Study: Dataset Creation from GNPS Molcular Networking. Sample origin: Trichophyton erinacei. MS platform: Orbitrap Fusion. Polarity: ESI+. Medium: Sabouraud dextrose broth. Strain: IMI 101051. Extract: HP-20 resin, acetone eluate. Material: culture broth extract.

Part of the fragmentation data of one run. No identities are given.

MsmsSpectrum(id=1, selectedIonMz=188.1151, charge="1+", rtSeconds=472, ions=[(171.051,4),(170.154,28),(161.043,2),(159.990,2),(158.095,2),(147.129,6),(146.030,100),(144.852,2),(143.976,15),(118.012,1)])

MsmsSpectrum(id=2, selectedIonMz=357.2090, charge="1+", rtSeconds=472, ions=[(339.080,3),(312.160,30),(311.179,74),(245.056,24),(244.079,100),(211.062,3),(210.091,15),(199.102,3),(198.127,8),(165.104,9),(164.119,58),(141.049,6),(135.081,5),(117.063,5)])

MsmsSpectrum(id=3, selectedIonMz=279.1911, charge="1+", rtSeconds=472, ions=[(262.243,3),(259.062,1),(252.251,3),(251.031,2),(249.182,1),(233.194,11),(216.133,2),(207.112,1),(167.099,15),(166.083,100),(162.108,2),(106.997,1),(87.111,3)])

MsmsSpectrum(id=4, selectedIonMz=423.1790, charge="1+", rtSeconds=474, ions=[(406.217,4),(405.219,100),(404.373,3),(387.152,5),(358.093,4),(357.160,66),(279.092,12),(244.143,1)])

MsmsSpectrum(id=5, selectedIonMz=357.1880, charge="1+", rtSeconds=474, ions=[(339.089,2),(312.135,26),(311.159,74),(245.091,17),(244.116,100),(210.171,17),(198.060,12),(165.085,8),(164.088,63),(141.052,5),(135.120,5),(122.023,2),(117.119,5),(115.114,3)])

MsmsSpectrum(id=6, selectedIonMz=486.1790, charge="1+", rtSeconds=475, ions=[(468.871,4),(468.194,58),(450.254,1),(439.205,4),(438.188,100),(437.303,1),(371.142,9),(353.145,3),(344.120,2),(343.102,11),(339.193,1),(325.092,3),(323.144,2),(239.052,1)])

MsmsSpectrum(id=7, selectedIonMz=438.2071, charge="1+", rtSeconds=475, ions=[(362.153,1),(341.151,2),(324.070,12),(323.140,55),(296.060,25),(295.146,100),(291.116,3),(255.207,1),(213.070,2)])

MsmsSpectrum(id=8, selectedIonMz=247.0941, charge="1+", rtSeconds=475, ions=[(247.096,2),(220.045,17),(219.080,100),(207.079,4),(206.145,19),(205.241,4),(82.984,1)])

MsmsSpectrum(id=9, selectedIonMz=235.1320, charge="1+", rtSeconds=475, ions=[(219.021,6),(218.047,14),(217.026,8),(208.187,20),(207.098,100),(206.082,22),(190.003,5),(189.021,3),(179.069,9),(175.060,6),(172.026,3),(167.188,3),(151.169,5),(150.022,5)])

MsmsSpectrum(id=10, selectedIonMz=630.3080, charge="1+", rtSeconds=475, ions=[(613.350,10),(612.259,75),(603.344,13),(602.283,100),(585.260,16),(573.214,5),(559.250,11),(517.210,39),(502.203,22),(483.260,5),(431.224,13),(415.248,7),(403.236,5),(318.120,6)])

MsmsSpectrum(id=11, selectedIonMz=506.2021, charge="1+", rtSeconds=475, ions=[(488.249,2),(432.164,2),(431.190,11),(403.180,1),(337.150,3),(336.114,19),(319.137,12),(318.154,100),(290.092,5),(190.131,1),(189.092,26),(171.128,11)])

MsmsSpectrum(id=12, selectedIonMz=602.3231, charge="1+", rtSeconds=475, ions=[(586.183,39),(585.283,100),(559.246,26),(558.157,11),(557.208,35),(529.271,33),(528.284,78),(517.163,33),(458.150,15),(457.282,53),(438.192,13),(415.244,40),(344.243,20),(335.196,25)])
